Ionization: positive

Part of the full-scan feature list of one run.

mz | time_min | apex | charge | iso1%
195.923 | 18.56 | 1.2e1 | - | -
102.016 | 18.56 | 1.2e1 | - | -
153.962 | 18.57 | 5.1e0 | - | -
114.974 | 18.58 | 2.3e1 | - | -
180.998 | 18.58 | 7.1e0 | - | -
184.978 | 18.59 | 2.7e1 | - | -
131.976 | 18.61 | 9.1e0 | - | -
139.966 | 18.62 | 5.2e1 | - | -
144.982 | 18.62 | 9.1e0 | - | -
118.942 | 18.65 | 5.6e1 | - | -
146.939 | 18.65 | 2.7e1 | - | -
310.834 | 18.65 | 1.4e1 | - | -
385.808 | 18.67 | 1.0e1 | - | -
131.930 | 18.67 | 6.1e0 | - | -
106.998 | 18.67 | 6.1e0 | - | -
111.025 | 18.68 | 2.1e1 | - | -
103.960 | 18.68 | 5.2e0 | - | -
142.525 | 18.68 | 5.1e0 | - | -
101.967 | 18.68 | 4.1e0 | - | -
149.957 | 18.69 | 1.1e1 | - | -
126.955 | 18.69 | 6.1e0 | - | -
494.737 | 18.69 | 4.1e0 | - | -
135.947 | 18.70 | 3.0e1 | - | -
291.865 | 18.70 | 5.1e0 | - | -
119.054 | 18.70 | 8.1e0 | - | -
237.955 | 18.70 | 3.0e0 | - | -
142.965 | 18.72 | 4.4e1 | - | -
193.922 | 18.72 | 4.1e1 | - | -
334.832 | 18.72 | 5.1e0 | - | -
116.945 | 18.72 | 3.0e0 | - | -
143.959 | 18.73 | 4.5e1 | - | -
117.938 | 18.74 | 3.0e1 | - | -
191.940 | 18.74 | 8.1e0 | - | -
108.951 | 18.74 | 3.0e0 | - | -
143.967 | 18.75 | 5.0e1 | - | -
114.973 | 18.75 | 2.0e1 | - | -
101.045 | 18.76 | 1.3e1 | - | -
111.973 | 18.76 | 5.1e0 | - | -
128.959 | 18.77 | 2.8e1 | - | -
143.963 | 18.79 | 4.3e1 | - | -
107.955 | 18.79 | 2.1e1 | - | -
156.983 | 18.79 | 1.3e1 | - | -
293.844 | 18.80 | 6.8e0 | - | -
129.063 | 18.80 | 3.0e0 | - | -
139.961 | 18.81 | 3.6e1 | - | -
249.032 | 18.81 | 7.1e0 | - | -
467.717 | 18.81 | 4.1e0 | - | -
103.961 | 18.81 | 4.1e0 | - | -
143.000 | 18.82 | 6.7e0 | - | -
133.957 | 18.82 | 3.0e0 | - | -
118.946 | 18.83 | 7.1e1 | - | -
108.954 | 18.83 | 4.1e0 | - | -
143.565 | 18.83 | 2.0e0 | - | -
149.986 | 18.84 | 3.8e0 | - | -
131.980 | 18.85 | 3.0e0 | - | -
536.817 | 18.85 | 2.0e0 | - | -
446.741 | 18.85 | 2.0e0 | - | -
193.927 | 18.86 | 3.6e1 | - | -
101.061 | 18.87 | 4.1e0 | - | -
108.954 | 18.87 | 4.1e0 | - | -
463.752 | 18.87 | 3.0e0 | - | -
143.958 | 18.87 | 4.8e1 | - | -
135.944 | 18.87 | 3.7e1 | - | -
297.076 | 18.87 | 5.2e0 | - | -
126.931 | 18.87 | 5.1e0 | - | -
248.892 | 18.87 | 2.0e0 | - | -
165.998 | 18.87 | 2.0e0 | - | -
107.079 | 18.88 | 4.1e0 | - | -
130.968 | 18.90 | 6.5e1 | - | -
107.949 | 18.90 | 2.8e1 | - | -
252.879 | 18.90 | 2.0e0 | - | -
193.926 | 18.91 | 3.1e1 | - | -
130.004 | 18.91 | 6.3e0 | - | -
432.827 | 18.91 | 2.0e0 | - | -
111.023 | 18.92 | 1.1e1 | - | -
119.055 | 18.92 | 7.1e0 | - | -
222.977 | 18.92 | 4.1e0 | - | -
145.943 | 18.92 | 3.5e1 | - | -
101.968 | 18.93 | 5.1e0 | - | -
100.919 | 18.93 | 5.1e0 | - | -
161.988 | 18.93 | 3.0e0 | - | -
197.897 | 18.93 | 2.0e0 | - | -
157.997 | 18.94 | 1.1e1 | - | -
415.744 | 18.94 | 3.0e0 | - | -
178.982 | 18.94 | 2.0e0 | - | -
338.839 | 18.95 | 2.2e1 | - | -
102.085 | 18.97 | 5.1e0 | - | -
119.049 | 18.98 | 7.1e0 | - | -
164.940 | 18.98 | 4.1e0 | - | -
211.943 | 18.98 | 3.0e0 | - | -
139.026 | 19.00 | 1.4e1 | - | -
418.808 | 19.00 | 3.0e0 | - | -
160.977 | 19.02 | 4.1e0 | - | -
630.657 | 19.02 | 2.0e0 | - | -
107.961 | 19.03 | 2.1e1 | - | -
264.858 | 19.03 | 2.0e0 | - | -
151.068 | 19.03 | 2.0e0 | - | -
146.937 | 19.04 | 2.9e1 | - | -
116.953 | 19.04 | 1.1e1 | - | -
140.974 | 19.05 | 9.1e0 | - | -
